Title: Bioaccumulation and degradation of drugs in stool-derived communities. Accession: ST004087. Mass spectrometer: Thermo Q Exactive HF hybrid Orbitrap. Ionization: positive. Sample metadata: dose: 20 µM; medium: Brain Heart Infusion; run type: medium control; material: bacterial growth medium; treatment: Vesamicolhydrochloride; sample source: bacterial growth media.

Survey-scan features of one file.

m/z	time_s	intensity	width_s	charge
175.983	33	2.3e6	11	-
453.308	33	1.8e6	3	1
194.129	33	1.3e6	7	-
176.951	33	1.1e6	1	-
241.027	33	1.0e6	2	-
198.113	33	8.8e5	2	-
232.064	33	6.9e5	5	-
239.149	33	6.7e5	2	-
300.202	33	6.6e5	2	-
379.186	33	5.9e5	2	-
224.140	33	3.4e5	4	-
287.197	34	4.6e6	3	-
126.494	34	4.5e6	3	-
147.007	34	3.3e6	2	-
365.903	34	2.4e6	2	-
135.499	34	4.7e6	3	-
212.092	34	1.7e6	4	-
152.107	34	8.5e5	3	-
254.965	34	4.4e6	7	-
145.986	34	2.9e6	6	-
134.956	34	1.7e6	3	-
194.154	35	2.6e6	36	-
81.004	35	2.5e6	6	-
402.890	35	2.1e6	7	-
62.990	35	3.3e6	6	-
63.007	35	2.5e6	7	-
324.876	35	1.7e6	7	-
153.993	35	1.6e6	3	-
161.027	36	2.4e6	5	-
373.007	36	2.2e6	1	-
255.963	36	2.6e6	7	-
105.981	36	1.5e6	4	-
246.931	36	1.4e6	5	-
62.019	36	4.4e6	7	-
257.963	36	3.5e6	5	-
206.722	36	1.6e6	3	-
83.017	37	2.3e6	6	-
65.994	38	2.3e6	7	-
274.183	38	2.1e6	7	-
145.490	38	1.6e6	2	-
124.076	38	4.5e6	5	-
154.086	38	4.5e6	8	-
157.000	38	3.3e6	2	-
158.063	38	2.1e6	6	-
168.102	38	1.6e6	5	-
146.060	38	3.5e6	5	-
115.050	38	2.2e6	4	-
162.077	39	3.1e6	5	-
273.181	39	2.6e6	9	-
160.097	39	1.6e6	3	-
453.307	39	1.5e6	4	-
147.007	39	1.4e6	5	-
204.123	40	2.8e6	5	-
259.165	40	1.7e6	13	-
283.105	40	1.3e6	2	-
138.091	40	4.6e6	8	-
236.963	40	4.1e6	5	-
305.171	40	3.8e6	7	-
339.138	40	2.7e6	3	-
225.123	40	1.9e6	2	-
370.234	40	1.4e6	7	-
421.245	40	1.4e6	3	-
365.903	40	1.4e6	5	-
292.103	40	1.3e6	2	-
217.977	41	1.7e6	8	-
104.071	41	1.5e6	5	-
186.076	41	1.5e6	4	-
204.087	41	1.1e6	3	-
233.096	41	9.8e5	5	-
361.048	41	8.1e5	2	-
384.249	41	7.2e5	3	-
227.139	41	4.4e6	7	-
149.071	41	3.4e6	5	-
158.118	41	1.4e6	4	-
275.160	41	1.2e6	4	-
176.951	41	8.0e5	4	-
328.223	41	7.1e5	3	-
128.514	41	2.5e6	6	-
207.186	41	2.3e6	4	-
108.045	41	1.7e6	4	-
195.113	41	5.6e5	4	-
117.006	42	2.5e6	4	-
241.082	42	1.3e6	2	-
221.968	42	9.8e5	3	-
292.030	42	4.9e5	3	-
245.129	42	4.6e5	4	-
188.092	42	1.3e6	5	-
172.097	42	1.2e6	4	-
134.956	42	1.0e6	6	-
108.001	42	9.4e5	1	-
184.116	42	5.6e5	3	-
199.975	43	1.3e6	3	-
151.087	43	4.7e5	4	-
241.155	43	4.2e5	7	-
122.097	43	2.8e6	4	-
128.071	43	2.5e6	6	-
229.155	43	1.8e6	6	-
236.095	43	1.1e6	5	-
208.097	43	1.1e6	3	-
237.123	43	7.6e5	4	-
224.140	43	6.0e5	6	-
228.143	43	5.1e5	4	-
368.903	43	4.8e5	3	-
191.139	43	4.6e5	2	-
141.066	43	4.3e5	4	-
173.129	43	3.7e6	8	-
168.063	43	2.8e6	3	-
241.170	43	1.4e6	6	-
263.999	43	1.1e6	2	-
213.102	43	1.0e6	6	-
143.082	43	7.9e5	4	-
177.102	43	7.3e5	4	-
296.033	43	4.6e5	2	-
229.012	43	3.6e5	2	-
331.915	44	8.7e5	4	-
342.075	44	8.6e5	4	-
132.066	44	6.8e5	3	-
218.976	44	5.2e5	3	-
298.176	44	4.3e5	3	-
331.138	44	3.8e5	4	-
210.124	44	3.6e5	5	-
127.087	44	3.3e5	2	-
79.010	44	3.7e6	3	-
146.980	44	3.2e6	32	-
114.055	44	2.0e6	5	-
212.092	44	6.9e5	6	-
284.197	44	5.2e5	7	-
194.081	44	4.4e5	4	-
222.972	44	3.4e5	2	-
176.118	44	3.3e5	3	-
156.066	45	4.4e6	2	1
201.124	45	1.6e6	4	-
139.988	45	1.3e6	11	-
511.256	45	1.2e6	7	1
309.156	45	1.0e6	8	-
301.049	45	8.9e5	2	-
223.989	45	7.4e5	12	-
196.058	45	7.2e5	2	-
296.069	45	7.1e5	2	-
88.076	45	5.8e5	9	-
163.087	45	5.7e5	6	-
283.165	45	4.7e5	6	-
126.092	45	4.3e5	5	-
218.154	45	4.3e5	8	-
174.076	45	2.3e6	2	-
159.113	45	1.4e6	6	-
288.134	45	9.1e5	3	-
291.134	45	7.0e5	8	-
439.132	45	4.9e5	3	-
122.060	45	4.2e5	4	-
225.143	45	3.6e5	3	-
210.076	45	3.4e5	5	-
98.512	45	2.8e6	4	-
296.135	45	9.8e5	6	-
111.020	45	8.6e5	6	-
384.347	45	5.9e5	9	-
128.107	45	3.8e5	7	-
480.160	45	3.7e5	2	-
198.113	46	9.7e5	7	-
247.107	46	6.9e5	3	-
345.079	46	4.0e5	2	-
210.059	46	3.3e5	3	-
291.155	46	1.6e6	6	-
186.981	46	1.4e6	18	-
97.969	46	1.2e6	15	-
261.145	46	1.1e6	8	-
317.030	46	1.0e6	5	-
252.123	46	8.7e5	4	-
224.012	46	8.2e5	13	-
130.159	46	8.0e5	8	-
109.076	46	7.2e5	7	-
184.097	46	6.9e5	4	-
201.991	46	5.1e5	7	-
269.150	46	3.9e5	8	-
266.150	46	3.9e5	3	-
305.900	46	3.3e5	7	-
184.986	47	3.7e6	19	-
158.081	47	2.2e6	5	-
176.092	47	2.2e6	3	-
116.144	47	1.6e6	16	-
328.915	47	1.3e6	7	-
180.102	47	1.2e6	3	-
359.266	47	8.0e5	5	-
358.057	47	7.9e5	4	-
235.108	47	7.5e5	9	-
70.066	47	7.1e5	8	-
269.113	47	6.2e5	3	-
280.181	47	5.8e5	5	-
335.033	47	4.8e5	4	-
226.012	47	4.2e5	8	-
319.140	47	4.1e5	5	-
111.056	47	4.1e5	5	-
270.181	47	3.9e5	5	-
130.086	47	2.0e6	6	-
257.150	47	1.9e6	6	1
180.990	47	1.7e6	15	-
215.139	47	1.2e6	4	-
200.996	47	9.0e5	15	-
238.107	47	8.9e5	7	-
255.134	47	8.6e5	7	-
287.889	47	6.9e5	7	-
425.973	47	6.4e5	5	-
455.287	47	5.5e5	7	-
198.074	47	4.2e5	3	-
339.155	47	4.0e5	3	-
178.086	47	4.0e5	5	-
158.154	47	3.9e5	8	-
92.037	47	3.6e5	8	-
164.082	47	3.6e5	4	-
473.117	47	3.6e5	7	-
197.092	47	1.7e6	3	1
336.190	47	1.2e6	6	-
441.271	47	1.1e6	5	1
110.522	47	5.8e5	8	-
236.053	47	4.1e5	5	-
425.276	47	3.3e5	5	-
195.123	47	3.3e5	6	-
185.097	48	4.4e6	4	1
110.065	48	2.4e6	3	-
321.070	48	1.2e6	4	-
211.127	48	1.1e6	6	-
280.043	48	9.5e5	5	-
234.134	48	8.2e5	3	-
210.113	48	7.8e5	6	-
327.155	48	6.8e5	5	-
109.023	48	3.8e5	5	-
302.208	48	3.7e5	3	-
123.048	48	3.4e5	3	-
98.512	48	3.2e6	11	-
344.218	48	2.8e6	10	-
113.964	48	1.7e6	22	-
168.113	48	1.4e6	5	-
423.103	48	1.2e6	4	-
493.266	48	9.3e5	4	1
194.104	48	6.8e5	5	-
396.213	48	5.7e5	4	-
246.134	48	5.2e5	7	-
267.132	48	5.0e5	4	-
252.134	48	4.1e5	6	-
169.977	48	4.1e5	7	-
478.144	48	3.9e5	2	-
241.118	48	3.9e5	6	-
123.097	48	3.8e5	4	-
285.145	48	3.7e5	6	-
110.020	49	4.8e6	20	-
252.149	49	1.5e6	6	-
437.117	49	1.5e6	4	1
113.035	49	9.8e5	4	-
89.507	49	5.9e5	11	-
200.085	49	5.5e5	4	-
464.128	49	4.8e5	2	-
168.066	49	4.3e5	5	-
268.129	49	4.1e5	3	-
115.123	49	3.4e5	6	-
303.155	49	3.3e5	7	-
271.165	49	1.5e6	7	-
129.066	49	9.8e5	4	-
366.200	49	6.1e5	4	-
253.118	49	3.9e5	7	-
378.201	49	3.5e5	7	-
515.287	49	3.4e5	2	-
138.995	50	2.9e6	14	-
159.969	50	1.7e6	14	-
245.150	50	1.7e6	6	-
299.033	50	1.7e6	5	-
266.165	50	1.4e6	7	-
183.989	50	1.3e6	15	-
187.108	50	6.5e5	5	-
328.177	50	6.4e5	3	-
192.077	50	6.2e5	5	-
153.102	50	6.0e5	3	-
536.106	50	4.4e5	2	-
249.005	50	3.9e5	2	-
277.122	50	3.9e5	3	-
115.087	50	1.6e6	6	-
268.166	50	1.1e6	7	-
152.071	50	1.0e6	11	-
340.059	50	8.5e5	6	-
480.155	50	8.3e5	3	-
279.133	50	7.6e5	4	-
111.020	50	7.4e5	4	-
144.066	50	6.9e5	4	-
294.054	50	6.9e5	5	-
95.061	50	6.4e5	9	-
255.171	50	6.4e5	4	-
428.259	50	5.3e5	2	-
313.143	50	4.9e5	9	-
305.113	50	4.2e5	7	-
64.016	50	3.4e5	7	-
477.243	50	1.2e6	4	-
192.069	50	1.1e6	6	-
466.141	50	8.8e5	5	-
164.136	50	6.6e5	88	-
175.119	50	4.3e5	7	-
261.380	51	2.7e6	2	-
197.111	51	2.6e6	6	-
259.029	51	2.4e6	2	-
261.281	51	1.0e6	9	-
81.070	51	8.7e5	6	-
254.150	51	8.2e5	6	-
230.140	51	6.4e5	10	-
229.131	51	6.3e5	6	-
207.124	51	4.7e5	10	-
162.128	51	1.3e6	8	-
509.181	51	1.2e6	4	-
266.091	51	1.2e6	4	-
259.193	51	1.1e6	8	-
158.101	51	4.6e5	4	-
304.208	52	1.7e6	4	-
326.043	52	1.3e6	4	-
81.071	52	8.5e5	6	-
65.300	52	3.8e6	8	-
242.190	52	3.0e6	8	-
65.301	52	2.6e6	8	-
328.059	52	1.6e6	6	-
398.022	52	1.5e6	5	-
285.017	52	1.4e6	4	-
337.140	52	6.2e5	4	-
139.963	52	5.6e5	11	-
214.107	52	4.5e5	7	-
99.056	52	2.6e6	5	-
74.523	52	1.1e6	6	-
245.095	52	9.8e5	3	-
209.129	52	8.9e5	6	-
74.525	52	6.9e5	7	-
140.996	52	6.9e5	14	-
136.062	53	4.3e6	6	-
214.127	53	6.4e5	10	-
471.264	53	5.2e5	3	-
323.080	53	1.8e6	6	-
257.165	53	1.5e6	7	-
177.139	53	1.1e6	8	-
455.261	53	9.9e5	4	-
233.103	53	9.8e5	6	-
141.102	53	8.1e5	8	-
113.108	53	5.9e5	10	-
467.286	53	5.0e5	4	-
152.143	53	4.8e5	6	-
183.095	53	3.5e6	5	-
274.118	53	7.4e5	7	-
127.050	53	6.8e5	5	-
284.101	53	5.6e5	4	-
491.259	53	5.6e5	4	-
179.045	53	4.9e5	2	-
537.536	53	3.7e5	2	-
261.127	54	4.1e6	10	1
170.081	54	1.7e6	7	-
260.236	54	1.0e6	5	-
105.070	54	9.7e5	6	-
260.245	54	6.7e5	3	-
268.117	54	6.1e5	2	-
538.196	54	6.0e5	6	-
125.107	54	4.4e5	9	-
487.259	54	4.3e5	3	-
243.149	54	3.7e6	4	-
114.055	54	3.6e6	5	-
338.080	54	2.8e6	4	-
131.082	54	2.0e6	5	-
470.261	54	1.8e6	4	-
524.180	54	1.2e6	4	-
360.234	54	6.9e5	5	-
223.181	54	6.8e5	9	-
277.119	54	5.0e5	3	-
118.065	55	2.2e6	26	-
249.135	55	1.0e6	8	-
379.106	55	9.2e5	4	-
238.118	55	8.5e5	6	-
249.144	55	7.0e5	6	-
342.075	55	6.2e5	6	-
216.076	55	5.1e5	2	-
215.070	55	7.9e5	4	-
539.180	55	6.1e5	2	-
204.087	55	3.5e6	7	1
282.120	55	1.8e6	6	-
187.079	55	6.0e5	6	-
156.138	55	4.3e5	3	-
177.102	55	4.0e5	3	-
238.134	56	1.5e6	7	-
210.114	56	1.0e6	5	-
201.991	56	1.0e6	5	-
261.183	56	6.3e5	5	-
160.113	56	3.5e5	4	-
260.227	56	3.0e6	9	-
168.066	56	5.9e5	6	-
313.143	56	5.3e5	12	-
266.052	56	4.4e5	3	-
285.144	56	4.1e5	5	-
74.061	56	3.3e5	4	-
202.107	57	8.9e5	4	-
192.088	57	8.4e5	6	-
199.087	57	7.6e5	10	-
516.164	57	6.7e5	2	-
260.127	57	4.0e6	2	-
129.066	57	1.1e6	5	-
258.074	57	9.9e5	3	-
283.108	57	6.5e5	13	-
493.148	57	5.2e5	3	-
75.100	57	4.0e5	11	-
116.071	57	3.3e6	8	-
515.180	57	9.5e5	3	-
